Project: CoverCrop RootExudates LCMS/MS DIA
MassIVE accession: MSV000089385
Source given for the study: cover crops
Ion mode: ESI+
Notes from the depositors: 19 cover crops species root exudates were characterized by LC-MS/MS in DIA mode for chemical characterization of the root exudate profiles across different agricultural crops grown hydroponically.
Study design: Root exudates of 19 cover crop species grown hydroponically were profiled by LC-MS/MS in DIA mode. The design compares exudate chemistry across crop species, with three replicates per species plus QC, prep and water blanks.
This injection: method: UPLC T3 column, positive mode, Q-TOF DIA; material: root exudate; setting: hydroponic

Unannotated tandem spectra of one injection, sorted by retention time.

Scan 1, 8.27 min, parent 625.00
201.0476,104 268.2069,103 279.0942,112 282.2229,137 290.2852,234 298.2545,110 300.2705,135 302.2852,138 314.2858,312 316.3007,125 326.2856,145 328.3002,180 337.1057,181 339.1804,112 401.1732,708 402.1768,168 411.2003,999 412.2033,183

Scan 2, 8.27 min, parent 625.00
268.2070,90 279.0952,97 280.2071,99 282.2230,121 290.2856,118 300.2698,116 302.2849,118 314.2855,256 316.2999,104 326.2852,129 328.3016,174 337.1062,92 337.2363,94 339.1802,98 401.1738,999 402.1771,235 411.2004,759 412.2035,142

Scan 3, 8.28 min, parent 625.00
84.9602,66 201.0469,79 268.2067,74 279.0945,70 280.2062,74 282.2220,95 300.2696,85 302.2851,87 314.2852,198 316.3011,85 326.2845,106 328.3008,145 337.2358,101 339.1791,112 401.1732,999 402.1765,242 411.2000,456 412.2031,80

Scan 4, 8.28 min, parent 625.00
201.0479,76 268.2069,67 279.0940,66 280.2065,82 282.2226,84 298.2549,79 300.2696,78 302.2851,87 312.2701,68 314.2852,182 316.3004,79 326.2851,101 328.3008,153 337.2362,91 339.1793,139 401.1736,999 402.1771,237 411.2002,312

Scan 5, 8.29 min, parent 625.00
201.0473,91 279.0938,90 280.2070,92 282.2225,95 288.1622,91 298.2545,86 300.2689,91 302.2856,111 312.2705,85 314.2853,225 316.3006,92 326.2855,137 328.3009,200 337.2361,91 339.1796,191 401.1735,999 402.1773,232 411.1997,262

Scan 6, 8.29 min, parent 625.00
201.0476,132 256.2064,129 279.0950,139 280.2064,147 282.2223,140 298.2542,140 300.2702,140 302.2852,179 312.2692,126 314.2851,310 316.3008,132 326.2849,233 328.3012,324 339.1792,279 401.1729,999 402.1770,257 411.2005,340 497.2389,130

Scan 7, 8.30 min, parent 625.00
84.9605,236 256.2065,269 279.0938,224 280.2069,230 282.2227,236 298.2539,239 300.2692,247 302.2853,290 312.2700,224 314.2852,529 316.3008,245 326.2849,511 328.3009,639 339.1787,441 401.1735,999 402.1779,239 411.2004,705 497.2378,281

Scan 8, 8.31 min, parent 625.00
84.9602,254 201.0473,243 256.2063,332 279.0943,290 282.2226,274 298.2538,250 300.2695,262 302.2853,307 312.2698,246 314.2849,633 315.1578,330 316.3002,269 326.2850,683 328.3005,735 339.1791,350 401.1734,484 411.2002,999 497.2379,352

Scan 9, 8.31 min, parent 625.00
201.0473,265 256.2069,325 266.1908,222 279.0945,250 280.2061,233 282.2221,249 298.2532,231 300.2696,247 302.2853,271 312.2692,221 314.2851,542 315.1574,458 316.3002,234 326.2852,706 328.3003,624 339.1794,263 411.2000,999 497.2381,370

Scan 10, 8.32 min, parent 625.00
201.0478,270 256.2065,312 265.1078,263 268.2065,254 270.2224,248 279.0948,274 280.2070,236 282.2228,279 298.2541,242 300.2695,257 302.2855,290 314.2854,615 315.1575,528 316.3001,256 326.2855,763 328.3010,670 411.2003,999 497.2368,378

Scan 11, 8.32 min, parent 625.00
207.0659,307 256.2066,288 265.1083,439 268.2062,282 270.2221,309 279.0940,291 282.2229,327 298.2536,292 300.2696,331 302.2858,327 314.2854,739 315.1579,568 316.3010,357 320.2344,284 326.2851,901 328.3008,741 411.2001,999 497.2368,440

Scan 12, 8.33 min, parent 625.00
201.0474,343 207.0661,384 265.1080,501 268.2068,365 270.2224,350 279.0945,360 282.2222,372 298.2541,333 300.2699,355 302.2859,386 314.2856,808 315.1571,446 316.3001,407 326.2852,999 328.3006,793 411.2006,823 471.1662,339 497.2372,539

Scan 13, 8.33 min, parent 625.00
201.0474,422 207.0659,460 265.1081,645 266.1912,335 268.2065,419 270.2220,377 279.0943,417 282.2227,394 298.2538,358 300.2689,359 302.2857,375 314.2849,944 316.3011,498 326.2851,999 328.3009,856 411.2006,622 471.1668,390 497.2370,537

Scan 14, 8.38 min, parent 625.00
149.0241,295 201.0473,344 207.0661,537 215.0919,282 256.1719,300 265.1079,999 279.0946,332 300.2876,281 302.2859,258 305.1105,473 311.1282,509 314.2856,453 326.2850,344 328.3009,556 367.1533,257 413.1244,336 471.1664,535 497.2378,430

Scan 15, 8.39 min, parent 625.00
149.0240,389 201.0475,454 207.0660,698 215.0918,347 248.2015,220 256.1711,450 265.1079,999 279.0942,425 305.1104,716 311.1273,888 314.2854,379 326.2858,296 328.3006,426 413.1241,406 471.1657,495 593.2484,263 599.2649,459 619.1815,250

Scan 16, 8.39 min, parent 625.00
149.0235,508 201.0471,412 207.0658,911 215.0919,328 256.1706,497 265.1076,999 279.0942,440 305.1100,717 311.1272,868 314.2845,334 326.2851,268 328.3008,366 412.3210,281 413.1241,499 471.1656,506 593.2465,270 599.2648,501 619.1819,539

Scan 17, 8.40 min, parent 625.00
149.0240,590 201.0470,291 207.0661,999 256.1706,394 265.1078,841 279.0941,318 305.1100,532 311.1274,702 314.2849,233 328.3006,266 355.0818,255 412.3214,250 413.1245,482 471.1654,444 593.2471,232 599.2644,407 619.1821,734 620.1856,248

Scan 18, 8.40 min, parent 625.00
149.0240,621 189.0563,169 201.0473,202 207.0659,999 229.0482,212 256.1708,270 265.1082,733 279.0945,211 305.1106,410 311.1274,504 328.3008,204 355.0820,250 413.1242,459 471.1660,396 593.2473,170 599.2651,306 619.1822,888 620.1863,307

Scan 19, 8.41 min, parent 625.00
149.0239,584 173.0600,166 201.0475,148 207.0659,999 229.0480,205 265.1083,622 279.0949,170 305.1108,281 311.1276,367 328.3004,163 355.0822,219 413.1242,400 429.1898,197 471.1662,335 561.1406,160 599.2645,205 619.1823,879 620.1863,301

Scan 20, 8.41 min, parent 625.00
149.0240,617 173.0596,169 189.0562,146 207.0661,999 229.0480,205 265.1086,601 279.0940,143 305.1105,242 311.1277,283 328.3012,147 355.0823,227 413.1240,380 429.1895,213 471.1661,316 561.1409,155 599.2651,164 619.1822,929 620.1860,326

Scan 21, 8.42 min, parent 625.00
149.0238,582 173.0602,168 189.0557,129 201.0473,120 207.0659,999 229.0480,201 265.1082,558 305.1102,210 311.1273,247 328.3010,138 355.0818,209 413.1238,353 429.1897,206 471.1663,296 561.1404,148 599.2654,148 619.1825,946 620.1860,322

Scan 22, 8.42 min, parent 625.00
149.0240,585 173.0605,134 189.0561,131 207.0662,999 208.0694,124 229.0483,191 265.1082,543 305.1105,211 311.1275,256 328.3006,144 355.0823,201 413.1245,345 429.1899,173 471.1660,269 561.1408,147 599.2656,146 619.1825,950 620.1862,323

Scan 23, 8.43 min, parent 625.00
149.0241,583 189.0562,127 201.0478,154 207.0661,999 229.0481,185 265.1083,527 279.0941,145 305.1105,230 311.1279,284 328.3004,146 355.0822,198 413.1244,349 429.1895,124 471.1658,258 561.1404,141 599.2650,165 619.1825,947 620.1862,314

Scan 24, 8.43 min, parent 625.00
149.0240,599 189.0561,132 201.0473,167 207.0661,999 208.0694,120 229.0479,180 265.1081,514 279.0942,174 305.1102,269 311.1279,338 328.3004,164 355.0821,200 413.1238,353 471.1660,258 561.1401,141 599.2650,194 619.1822,948 620.1858,314

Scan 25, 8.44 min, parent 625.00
149.0239,636 189.0561,131 201.0475,179 207.0660,999 229.0482,190 250.1599,132 265.1081,506 279.0942,170 305.1107,303 311.1277,398 328.3002,182 355.0821,210 413.1241,364 471.1658,227 561.1398,162 599.2648,231 619.1824,965 620.1861,330

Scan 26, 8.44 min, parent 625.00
149.0238,626 201.0471,193 207.0661,999 229.0475,186 250.1599,179 265.1084,486 279.0943,190 305.1105,339 311.1279,424 328.3006,183 355.0815,195 413.1237,362 471.1662,214 561.1410,178 593.2479,137 599.2650,244 619.1826,960 620.1862,316

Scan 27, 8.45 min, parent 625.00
149.0239,648 201.0471,191 207.0660,999 229.0479,202 250.1595,223 265.1080,456 279.0947,202 305.1100,349 311.1277,447 328.3011,175 355.0821,204 413.1237,362 429.1899,159 471.1657,205 561.1395,183 599.2646,252 619.1821,970 620.1862,330

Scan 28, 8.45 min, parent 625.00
149.0239,659 173.0603,208 201.0473,196 207.0660,999 229.0480,205 250.1601,246 265.1085,432 279.0944,205 305.1104,365 311.1279,460 355.0816,195 413.1239,357 429.1894,256 471.1661,187 599.2646,262 619.1820,957 620.1860,322 621.4196,198

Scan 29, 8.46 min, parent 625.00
149.0241,631 173.0604,291 201.0474,238 207.0661,999 229.0480,197 250.1602,253 265.1089,431 279.0949,239 305.1106,393 311.1276,495 328.3007,186 355.0824,190 413.1243,351 429.1898,382 599.2653,290 619.1827,938 620.1868,335 621.4199,257

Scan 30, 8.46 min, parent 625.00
149.0240,612 173.0603,350 201.0478,272 207.0660,999 250.1598,276 265.1089,426 279.0945,263 305.1103,462 311.1278,623 328.3009,219 355.0825,211 413.1242,336 423.2002,366 429.1895,465 599.2653,368 619.1825,966 620.1862,320 621.4193,370

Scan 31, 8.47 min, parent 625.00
149.0240,612 173.0603,333 201.0470,307 203.1073,328 207.0660,999 265.1088,429 276.1031,402 279.0946,299 305.1104,568 311.1275,762 328.3010,300 340.3010,302 413.1231,335 423.2003,840 429.1899,502 599.2649,425 619.1825,906 621.4195,577

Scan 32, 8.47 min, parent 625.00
149.0240,330 175.1130,194 201.0473,255 203.1069,371 207.0661,577 265.1085,230 276.1028,682 279.0945,252 305.1103,440 311.1276,575 328.3005,220 340.3009,263 423.1997,999 424.2041,208 429.1890,248 599.2645,331 619.1821,491 621.4189,519

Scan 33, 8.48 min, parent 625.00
149.0240,168 175.1133,185 201.0471,187 203.1072,364 207.0660,298 276.1030,967 277.1068,194 279.0946,218 305.1103,328 311.1274,428 328.3011,191 340.3005,202 423.1999,999 424.2035,201 599.2649,262 619.1824,228 621.4193,466 622.4240,150

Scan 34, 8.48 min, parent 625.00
175.1132,132 201.0474,153 203.1072,264 207.0663,145 276.1028,999 277.1060,186 279.0945,143 305.1104,242 311.1275,332 328.3011,145 340.3004,130 423.1998,826 424.2032,169 593.2482,101 599.2647,195 619.1818,101 621.4189,427 622.4225,133

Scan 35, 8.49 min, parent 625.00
175.1134,101 201.0478,108 203.1076,212 207.0664,90 276.1030,999 277.1069,195 279.0949,111 282.2217,83 305.1106,217 311.1278,290 328.3012,124 340.3012,84 423.2002,652 424.2036,133 593.2485,94 599.2651,174 621.4199,425 622.4240,130

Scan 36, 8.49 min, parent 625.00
175.1142,88 201.0471,122 203.1073,171 207.0662,72 276.1030,999 277.1065,192 279.0946,136 282.2223,99 305.1108,253 311.1276,337 328.3009,132 423.2002,584 424.2039,123 429.1903,76 593.2479,99 599.2647,191 621.4197,550 622.4230,167

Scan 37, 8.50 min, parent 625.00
175.1146,105 201.0470,186 203.1072,195 276.1026,999 277.1061,195 279.0941,188 282.2222,144 305.1102,336 311.1273,456 316.3006,115 328.3003,181 423.1998,686 424.2032,135 429.1894,190 593.2474,135 599.2641,265 621.4196,895 622.4229,276

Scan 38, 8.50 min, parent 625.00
201.0476,162 203.1073,183 276.1030,547 277.1062,103 279.0945,171 282.2226,137 305.1105,322 311.1275,442 314.2849,99 316.3009,109 328.3010,182 423.2001,758 424.2039,151 429.1897,248 593.2478,123 599.2651,250 621.4198,999 622.4233,297

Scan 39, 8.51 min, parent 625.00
175.1138,120 201.0472,117 203.1073,225 276.1028,243 279.0948,128 282.2224,96 305.1106,268 311.1273,348 316.3015,94 328.3011,149 423.2001,999 424.2035,199 429.1898,260 547.3464,101 593.2481,97 599.2650,203 621.4200,924 622.4231,278

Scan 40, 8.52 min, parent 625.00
175.1128,95 201.0469,77 203.1071,195 276.1030,61 279.0944,78 282.2219,65 305.1103,164 311.1274,226 328.3002,88 423.1996,999 424.2032,210 425.2103,63 429.1892,155 547.3453,80 593.2474,60 599.2640,133 621.4192,623 622.4235,197

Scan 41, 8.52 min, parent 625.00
175.1142,91 201.0473,54 203.1073,174 263.1288,43 277.1449,48 279.0941,49 282.2227,44 305.1101,117 311.1274,164 328.3002,59 423.1998,999 424.2032,214 425.2105,64 429.1888,92 547.3457,81 599.2648,87 621.4192,485 622.4230,151

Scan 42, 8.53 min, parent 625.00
175.1133,81 201.0470,45 203.1073,156 210.0869,45 263.1287,45 277.1445,44 279.0947,43 305.1103,106 311.1274,141 328.3000,53 423.1997,999 424.2029,220 425.2108,72 429.1894,53 547.3459,87 599.2645,67 621.4193,454 622.4232,140

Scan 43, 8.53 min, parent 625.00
175.1135,71 201.0470,47 203.1076,147 210.0872,42 263.1292,47 277.1447,43 279.0947,45 305.1103,100 311.1275,141 316.3006,42 328.3009,62 423.2000,999 424.2034,212 425.2116,78 547.3463,110 599.2646,68 621.4196,490 622.4235,153

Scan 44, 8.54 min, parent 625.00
175.1133,61 200.2017,52 201.0473,62 203.1071,127 268.2065,48 279.0938,58 282.2230,53 305.1104,125 311.1277,167 316.3010,55 328.3004,81 423.1998,999 424.2030,201 425.2119,87 547.3461,164 599.2641,83 621.4197,620 622.4232,193

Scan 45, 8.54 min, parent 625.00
200.2016,440 201.0471,89 203.1072,106 268.2065,82 279.0945,90 282.2226,83 305.1102,179 311.1272,245 314.2846,87 316.3001,83 328.3005,136 423.1994,999 424.2032,190 425.2122,122 547.3458,308 599.2648,117 621.4196,965 622.4227,301

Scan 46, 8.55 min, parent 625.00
88.0761,136 102.0919,117 200.2018,999 201.2050,149 282.2221,56 305.1102,96 311.1274,149 314.2851,62 328.3006,87 423.2000,351 424.2034,74 425.2148,66 429.1901,63 547.3460,221 548.3503,57 599.2651,68 621.4193,586 622.4232,181

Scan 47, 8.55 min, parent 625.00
88.0761,192 102.0918,162 116.1073,62 200.2024,999 201.0473,31 201.2049,204 282.2223,33 305.1099,42 311.1277,74 314.2857,39 328.3009,44 423.2003,97 429.1892,79 547.3464,135 548.3496,37 599.2652,34 621.4191,295 622.4227,90

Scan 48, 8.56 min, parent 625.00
74.0608,32 88.0762,216 102.0920,184 116.1075,68 130.1231,24 200.2017,999 201.2059,130 219.1750,32 311.1271,42 314.2852,24 328.3005,28 423.1992,36 429.1893,86 504.3037,23 547.3462,91 548.3502,24 621.4191,168 622.4224,52

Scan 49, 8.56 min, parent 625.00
74.0605,26 88.0762,170 102.0918,146 116.1075,55 130.1232,21 200.2020,999 201.2058,134 219.1748,41 284.1543,21 311.1270,21 423.2000,28 429.1895,72 547.3466,55 621.4194,85 622.4228,27

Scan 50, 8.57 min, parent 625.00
74.0603,23 88.0761,161 102.0917,137 116.1073,52 200.2017,999 201.2055,131 219.1746,53 284.1539,21 423.1996,39 429.1893,70 547.3461,47 621.4193,65 622.4222,21

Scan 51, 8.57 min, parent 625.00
74.0604,21 88.0760,143 102.0917,125 116.1075,49 200.2019,999 201.2045,126 219.1749,53 284.1539,23 339.1936,22 423.1994,60 429.1892,64 547.3458,41 621.4190,50

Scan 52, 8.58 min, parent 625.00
74.0606,20 88.0762,138 102.0920,119 116.1077,45 200.2016,999 201.2051,120 219.1751,45 330.3364,22 339.1941,40 423.2000,93 429.1896,58 547.3466,40 621.4199,44

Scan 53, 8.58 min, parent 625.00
88.0763,128 102.0920,110 116.1078,43 200.2016,999 201.2055,138 219.1748,29 330.3365,35 339.1937,66 423.1999,131 424.2033,28 429.1895,52 547.3459,40 621.4191,41

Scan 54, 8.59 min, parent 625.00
88.0761,99 102.0919,86 116.1075,33 200.2016,999 201.2056,120 330.3365,44 339.1938,98 423.1998,160 424.2035,33 429.1893,45 509.2367,22 547.3459,44 621.4188,41

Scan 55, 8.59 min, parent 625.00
88.0760,183 102.0917,153 116.1074,58 200.2024,999 201.2048,186 271.2073,54 328.3006,41 330.3370,121 339.1941,335 340.1977,68 343.1320,42 423.2001,409 424.2035,83 425.2135,61 429.1894,106 509.2367,66 547.3466,129 621.4194,112

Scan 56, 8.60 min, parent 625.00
88.0762,138 102.0918,114 200.2020,999 201.2050,137 271.2078,100 328.3009,68 330.3360,123 337.1161,58 339.1941,473 340.1978,97 343.1329,112 423.1999,431 424.2029,85 425.2144,95 429.1899,149 509.2379,126 547.3465,171 621.4199,155

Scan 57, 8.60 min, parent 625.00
88.0760,115 200.2019,999 201.2055,137 271.2078,210 279.0946,107 316.3006,107 328.3008,158 330.3322,181 337.1153,200 339.1939,862 340.1971,168 343.1324,334 423.2003,519 425.2149,202 429.1898,382 509.2378,277 547.3468,349 621.4193,299

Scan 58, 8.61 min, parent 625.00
200.2016,704 271.2072,279 279.0945,187 282.2227,182 316.3011,197 328.3009,259 330.3257,205 337.1153,407 339.1938,999 340.1974,204 343.1321,641 378.1420,218 423.2000,407 425.2149,285 429.1894,761 509.2377,424 547.3461,488 621.4193,449

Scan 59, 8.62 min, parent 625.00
200.2017,413 201.0477,206 271.2082,202 279.0949,204 282.2235,170 316.3007,196 328.3009,293 337.1156,525 339.1936,678 343.1322,761 378.1426,264 423.1996,211 425.2158,281 429.1897,999 430.1936,219 509.2374,360 547.3466,438 621.4197,443

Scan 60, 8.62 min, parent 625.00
200.2017,239 201.0472,192 242.2853,229 279.0941,219 286.3115,164 314.2850,170 316.3013,209 328.3005,270 337.1155,525 339.1933,383 343.1329,832 378.1415,254 425.2159,259 429.1895,999 430.1943,227 509.2374,300 547.3458,383 621.4185,369

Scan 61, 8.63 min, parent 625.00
200.2017,187 201.0471,220 242.2853,999 243.2890,175 279.0948,242 282.2221,184 316.3009,218 328.3005,323 337.1157,654 339.1929,211 343.1322,927 378.1416,279 425.2155,310 429.1896,981 430.1933,192 509.2378,227 547.3455,311 621.4188,357

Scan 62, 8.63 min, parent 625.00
201.0471,112 242.2852,999 243.2883,191 279.0941,118 282.2224,98 298.2549,84 314.2849,83 316.3008,103 328.3012,145 337.1154,301 343.1327,458 378.1422,141 423.1996,100 425.2153,175 429.1893,343 509.2371,93 547.3452,114 621.4185,145

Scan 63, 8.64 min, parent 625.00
201.0471,77 242.2852,999 243.2887,180 250.2176,60 279.0948,86 282.2226,65 314.2854,58 316.3011,69 328.3009,104 337.1149,196 343.1323,324 378.1420,88 423.2009,118 425.2152,142 429.1897,148 509.2366,72 547.3473,69 621.4189,87

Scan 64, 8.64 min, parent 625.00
201.0474,75 242.2851,999 243.2887,186 279.0945,82 280.2066,60 282.2220,65 298.2546,55 314.2848,59 316.3000,66 328.3009,94 337.1154,212 343.1326,320 378.1423,80 423.1995,179 425.2149,140 429.1890,102 509.2373,85 621.4198,79

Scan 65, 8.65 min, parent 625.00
201.0471,87 242.2850,999 243.2886,171 268.2055,70 279.0941,88 280.2062,78 282.2221,83 314.2846,74 316.3012,75 328.3019,121 337.1151,253 343.1321,377 378.1413,93 423.1996,315 425.2143,181 429.1887,115 509.2362,117 621.4183,79

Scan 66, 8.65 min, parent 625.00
201.0469,130 242.2854,999 243.2879,165 279.0944,125 282.2220,121 316.3000,110 328.3017,178 337.1156,368 343.1324,522 357.1685,131 359.2411,126 378.1427,126 423.2004,560 424.2033,113 425.2154,256 429.1898,212 509.2371,177 511.2531,216

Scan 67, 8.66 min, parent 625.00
201.0468,200 242.2852,923 268.2070,204 279.0943,221 280.2072,172 282.2224,216 328.3026,303 337.1153,589 343.1320,885 357.1682,288 359.2404,232 378.1418,192 423.1997,999 424.2023,196 425.2144,359 429.1897,459 509.2372,252 511.2522,694

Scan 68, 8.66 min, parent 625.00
144.1387,179 201.0469,177 242.2850,458 268.2062,206 279.0946,174 282.2225,232 328.3022,301 337.1147,556 343.1318,780 357.1680,277 359.2413,190 378.1415,169 423.1997,974 424.2032,192 425.2146,298 429.1895,563 511.2525,999 512.2560,235

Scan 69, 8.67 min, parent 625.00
144.1386,183 201.0471,118 242.2854,146 268.2065,141 279.0942,128 282.2220,179 328.3024,192 337.1153,373 340.3177,145 343.1321,552 357.1681,153 378.1425,114 423.1997,690 424.2039,135 425.2143,183 429.1885,372 511.2523,999 512.2560,243

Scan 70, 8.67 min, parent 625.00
144.1392,180 201.0470,90 268.2069,127 269.1980,92 279.0953,109 282.2223,168 314.2848,89 316.3011,88 328.3022,161 337.1154,308 340.3182,130 343.1324,465 423.2000,639 424.2033,131 425.2137,156 429.1896,286 511.2527,999 512.2560,246

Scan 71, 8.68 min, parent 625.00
144.1387,136 201.0473,88 268.2062,116 269.1964,81 279.0947,88 282.2222,185 316.3018,79 328.3018,143 337.1158,275 340.3164,114 342.3169,89 343.1325,398 423.2002,629 424.2036,124 425.2138,137 429.1899,185 511.2529,999 512.2563,249

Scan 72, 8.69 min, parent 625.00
144.1392,105 201.0475,86 250.2180,77 268.2068,113 279.0944,80 282.2223,184 316.3012,77 328.3014,133 337.1153,254 342.3158,84 343.1321,341 423.2002,571 424.2038,117 425.2140,133 429.1897,108 511.2523,999 512.2560,256 621.4179,73

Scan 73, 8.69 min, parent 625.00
201.0476,88 250.2168,76 268.2063,110 279.0946,83 282.2219,186 314.2851,67 316.3003,71 328.3005,125 337.1152,208 340.3044,73 342.3158,86 343.1321,290 423.1992,488 424.2022,99 425.2141,127 429.1886,69 511.2520,999 512.2557,250

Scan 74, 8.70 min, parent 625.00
201.0478,76 250.2182,75 268.2066,107 269.2002,66 279.0937,70 282.2223,173 316.3009,70 328.3011,121 337.1160,171 340.3026,66 342.3165,77 343.1325,250 423.2000,376 424.2031,78 425.2148,120 511.2527,999 512.2562,254 621.4190,65
